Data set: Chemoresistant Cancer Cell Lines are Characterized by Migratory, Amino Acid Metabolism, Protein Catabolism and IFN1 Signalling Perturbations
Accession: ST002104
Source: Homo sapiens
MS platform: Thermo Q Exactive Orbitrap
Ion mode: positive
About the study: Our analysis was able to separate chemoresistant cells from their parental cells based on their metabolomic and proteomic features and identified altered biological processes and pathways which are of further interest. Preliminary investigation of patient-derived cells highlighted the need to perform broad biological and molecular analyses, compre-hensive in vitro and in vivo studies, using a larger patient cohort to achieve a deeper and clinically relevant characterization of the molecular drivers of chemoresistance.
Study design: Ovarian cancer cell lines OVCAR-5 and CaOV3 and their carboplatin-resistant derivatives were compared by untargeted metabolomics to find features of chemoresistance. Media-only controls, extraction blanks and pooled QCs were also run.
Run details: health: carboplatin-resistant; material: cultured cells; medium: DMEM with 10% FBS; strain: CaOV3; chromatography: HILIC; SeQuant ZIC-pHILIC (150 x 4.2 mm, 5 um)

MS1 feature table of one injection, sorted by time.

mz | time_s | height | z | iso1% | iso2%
174.887 | 1132 | 3.2e6 | - | - | -
841.866 | 1132 | 2.1e6 | - | - | -
196.869 | 1132 | 8.7e5 | - | - | -
212.842 | 1134 | 2.0e6 | - | - | -
424.102 | 1134 | 2.0e6 | 1 | 18 | -
681.517 | 1135 | 1.1e6 | - | - | -
842.199 | 1135 | 9.2e5 | - | - | -
841.949 | 1136 | 1.7e6 | - | - | -
918.308 | 1136 | 1.5e6 | - | - | -
344.049 | 1136 | 1.1e6 | - | - | -
777.490 | 1138 | 1.2e6 | - | - | -
147.984 | 1139 | 3.8e6 | - | - | -
306.093 | 1139 | 1.9e6 | - | - | -
105.954 | 1140 | 4.6e6 | - | - | -
94.930 | 1140 | 3.5e6 | - | - | -
696.538 | 1140 | 1.4e6 | - | - | -
842.118 | 1141 | 1.4e6 | - | - | -
918.126 | 1143 | 1.6e6 | - | - | -
680.514 | 1144 | 3.9e6 | - | - | -
413.778 | 1144 | 2.2e6 | - | - | -
415.777 | 1144 | 1.6e6 | - | - | -
842.032 | 1144 | 1.3e6 | - | - | -
776.953 | 1145 | 1.3e6 | - | - | -
466.113 | 1146 | 3.8e6 | 1 | 25 | -
777.108 | 1147 | 1.9e6 | - | - | -
132.102 | 1149 | 5.3e6 | - | - | -
918.308 | 1149 | 1.4e6 | - | - | -
842.034 | 1150 | 2.6e6 | - | - | -
714.976 | 1150 | 1.2e6 | - | - | -
659.748 | 1150 | 1.1e6 | - | - | -
326.844 | 1151 | 5.5e6 | 1 | 9 | -
455.350 | 1151 | 1.7e6 | 1 | 15 | -
777.416 | 1151 | 9.0e5 | - | - | -
776.956 | 1152 | 9.2e5 | - | - | -
228.179 | 1156 | 4.6e6 | - | - | -
471.375 | 1156 | 2.2e6 | - | - | -
659.826 | 1156 | 1.5e6 | - | - | -
260.197 | 1156 | 1.1e6 | - | - | -
192.888 | 1157 | 3.0e6 | - | - | -
194.886 | 1157 | 2.6e6 | - | - | -
777.262 | 1158 | 1.8e6 | - | - | -
276.728 | 1158 | 1.5e6 | - | - | -
918.579 | 1158 | 9.5e5 | - | - | -
328.842 | 1158 | 8.9e5 | - | - | -
144.993 | 1158 | 1.4e6 | - | - | -
349.265 | 1158 | 1.1e6 | - | - | -
777.570 | 1158 | 1.1e6 | - | - | -
144.998 | 1158 | 9.1e5 | - | - | -
123.055 | 1159 | 2.0e6 | - | - | -
841.867 | 1160 | 2.2e6 | - | - | -
453.845 | 1160 | 1.6e6 | - | - | -
145.979 | 1160 | 1.6e6 | - | - | -
776.954 | 1161 | 1.2e6 | - | - | -
841.699 | 1162 | 2.5e6 | - | - | -
144.970 | 1162 | 1.5e6 | - | - | -
659.671 | 1165 | 1.3e6 | - | - | -
841.616 | 1166 | 1.8e6 | - | - | -
659.825 | 1166 | 1.0e6 | - | - | -
841.531 | 1167 | 1.4e6 | - | - | -
144.993 | 1167 | 1.2e6 | - | - | -
777.263 | 1167 | 1.1e6 | - | - | -
106.086 | 1167 | 1.1e6 | - | - | -
714.725 | 1168 | 1.8e6 | - | - | -
777.185 | 1168 | 1.6e6 | - | - | -
697.540 | 1168 | 8.7e5 | - | - | -
841.783 | 1169 | 2.4e6 | - | - | -
777.338 | 1169 | 1.5e6 | - | - | -
714.474 | 1169 | 1.2e6 | - | - | -
144.928 | 1170 | 1.4e6 | - | - | -
841.950 | 1171 | 2.8e6 | - | - | -
714.809 | 1171 | 1.8e6 | - | - | -
145.002 | 1171 | 1.1e6 | - | - | -
144.967 | 1171 | 9.1e5 | - | - | -
714.558 | 1172 | 2.0e6 | - | - | -
714.976 | 1172 | 8.8e5 | - | - | -
714.892 | 1173 | 1.3e6 | - | - | -
659.901 | 1173 | 1.1e6 | - | - | -
776.876 | 1174 | 1.4e6 | - | - | -
918.399 | 1174 | 1.4e6 | - | - | -
659.979 | 1174 | 9.7e5 | - | - | -
776.955 | 1175 | 1.5e6 | - | - | -
659.748 | 1175 | 1.1e6 | - | - | -
918.218 | 1176 | 1.1e6 | - | - | -
351.752 | 1176 | 8.8e5 | - | - | -
918.126 | 1178 | 1.3e6 | - | - | -
714.643 | 1179 | 2.2e6 | - | - | -
712.151 | 1179 | 8.8e5 | - | - | -
144.993 | 1180 | 1.2e6 | - | - | -
598.068 | 1182 | 5.4e6 | 1 | 18 | 7
351.250 | 1183 | 2.1e6 | - | - | -
842.117 | 1183 | 1.8e6 | - | - | -
918.310 | 1183 | 1.5e6 | - | - | -
841.533 | 1183 | 1.1e6 | - | - | -
475.326 | 1184 | 2.0e6 | - | - | -
777.108 | 1184 | 1.8e6 | - | - | -
341.764 | 1184 | 1.6e6 | - | - | -
779.516 | 1185 | 1.0e6 | - | - | -
144.963 | 1185 | 8.6e5 | - | - | -
777.262 | 1186 | 1.7e6 | - | - | -
918.491 | 1186 | 1.2e6 | - | - | -
659.750 | 1186 | 9.5e5 | - | - | -
800.728 | 1187 | 8.8e5 | - | - | -
918.581 | 1193 | 8.9e5 | - | - | -
374.237 | 1194 | 2.1e6 | - | - | -
841.782 | 1194 | 2.3e6 | - | - | -
841.698 | 1194 | 2.1e6 | 2 | 53 | -
250.038 | 1194 | 9.4e5 | - | - | -
842.117 | 1195 | 1.2e6 | - | - | -
918.129 | 1198 | 1.6e6 | - | - | -
194.118 | 1199 | 1.5e6 | - | - | -
777.417 | 1199 | 1.2e6 | - | - | -
918.216 | 1199 | 1.2e6 | - | - | -
701.493 | 1199 | 1.0e6 | - | - | -
800.801 | 1199 | 9.1e5 | - | - | -
224.128 | 1200 | 2.1e6 | - | - | -
266.115 | 1200 | 9.5e5 | - | - | -
918.307 | 1202 | 1.2e6 | - | - | -
369.249 | 1204 | 1.8e6 | - | - | -
243.158 | 1204 | 1.4e6 | 2 | 48 | -
599.402 | 1204 | 1.1e6 | - | - | -
331.254 | 1204 | 1.1e6 | - | - | -
128.954 | 1205 | 1.0e6 | - | - | -
185.129 | 1208 | 9.7e5 | - | - | -
234.077 | 1208 | 5.3e6 | 1 | 10 | -
827.920 | 1209 | 9.7e5 | - | - | -
553.208 | 1210 | 2.0e6 | 2 | 44 | -
621.444 | 1210 | 1.5e6 | - | - | -
621.694 | 1210 | 1.1e6 | - | - | -
357.250 | 1210 | 9.2e5 | - | - | -
777.031 | 1211 | 1.4e6 | - | - | -
104.071 | 1211 | 1.0e6 | - | - | -
618.199 | 1211 | 9.2e5 | - | - | -
214.091 | 1212 | 4.4e6 | - | - | -
617.947 | 1212 | 1.1e6 | - | - | -
194.045 | 1213 | 2.6e6 | - | - | -
286.056 | 1213 | 2.2e6 | - | - | -
710.077 | 1213 | 2.1e6 | - | - | -
710.221 | 1213 | 1.9e6 | - | - | -
258.061 | 1213 | 1.5e6 | - | - | -
621.193 | 1213 | 1.3e6 | - | - | -
339.104 | 1214 | 4.7e6 | 1 | 17 | -
986.198 | 1214 | 3.2e6 | 1 | 49 | -
709.792 | 1214 | 2.5e6 | - | - | -
401.050 | 1214 | 1.2e6 | - | - | -
629.160 | 1214 | 1.1e6 | 1 | 34 | -
828.424 | 1214 | 9.1e5 | - | - | -
533.166 | 1214 | 9.1e5 | - | - | -
709.935 | 1215 | 2.8e6 | - | - | -
841.868 | 1215 | 2.8e6 | - | - | -
130.050 | 1215 | 2.2e6 | - | - | -
276.071 | 1215 | 2.2e6 | - | - | -
710.364 | 1215 | 1.3e6 | - | - | -
552.200 | 1215 | 9.4e5 | 2 | 61 | -
918.034 | 1216 | 1.3e6 | - | - | -
841.616 | 1216 | 1.3e6 | - | - | -
555.147 | 1218 | 2.8e6 | - | - | -
618.073 | 1219 | 1.1e6 | - | - | -
366.040 | 1219 | 1.0e6 | - | - | -
776.953 | 1219 | 8.7e5 | - | - | -
250.051 | 1221 | 3.2e6 | - | - | -
144.970 | 1222 | 9.4e5 | - | - | -
766.699 | 1224 | 8.7e5 | - | - | -
621.318 | 1225 | 1.8e6 | - | - | -
147.113 | 1225 | 9.7e5 | - | - | -
104.107 | 1226 | 1.6e6 | - | - | -
97.992 | 1226 | 1.5e6 | - | - | -
841.783 | 1226 | 1.4e6 | - | - | -
144.994 | 1227 | 1.1e6 | - | - | -
800.575 | 1227 | 9.3e5 | - | - | -
709.648 | 1233 | 1.1e6 | - | - | -
298.187 | 1233 | 8.6e5 | - | - | -
128.954 | 1234 | 1.1e6 | - | - | -
712.078 | 1234 | 1.1e6 | - | - | -
841.951 | 1235 | 1.1e6 | - | - | -
918.309 | 1237 | 9.6e5 | - | - | -
621.569 | 1238 | 1.0e6 | - | - | -
141.114 | 1250 | 1.5e6 | - | - | -
147.113 | 1251 | 1.4e6 | - | - | -
618.073 | 1253 | 9.3e5 | - | - | -
121.966 | 1254 | 3.5e6 | - | - | -
123.965 | 1254 | 1.5e6 | - | - | -
841.864 | 1255 | 9.7e5 | - | - | -
191.139 | 1260 | 1.5e6 | - | - | -
252.163 | 1261 | 3.4e6 | - | - | -
123.594 | 1263 | 9.0e5 | - | - | -
97.992 | 1264 | 1.7e6 | - | - | -
252.665 | 1264 | 9.7e5 | 2 | 18 | -
155.079 | 1266 | 1.2e6 | - | - | -
344.185 | 1266 | 1.1e6 | 1 | 20 | -
144.962 | 1266 | 8.8e5 | - | - | -
146.165 | 1269 | 1.3e6 | - | - | -
97.992 | 1275 | 1.6e6 | - | - | -
139.018 | 1278 | 1.9e6 | - | - | -
188.140 | 1281 | 1.1e6 | 1 | 16 | -
144.102 | 1282 | 1.0e6 | - | - | -
162.985 | 1293 | 1.2e6 | - | - | -
448.689 | 1295 | 8.6e5 | 2 | 47 | -
189.135 | 1298 | 3.9e6 | - | - | -
359.204 | 1303 | 1.1e6 | - | - | -
191.077 | 1303 | 9.0e5 | - | - | -
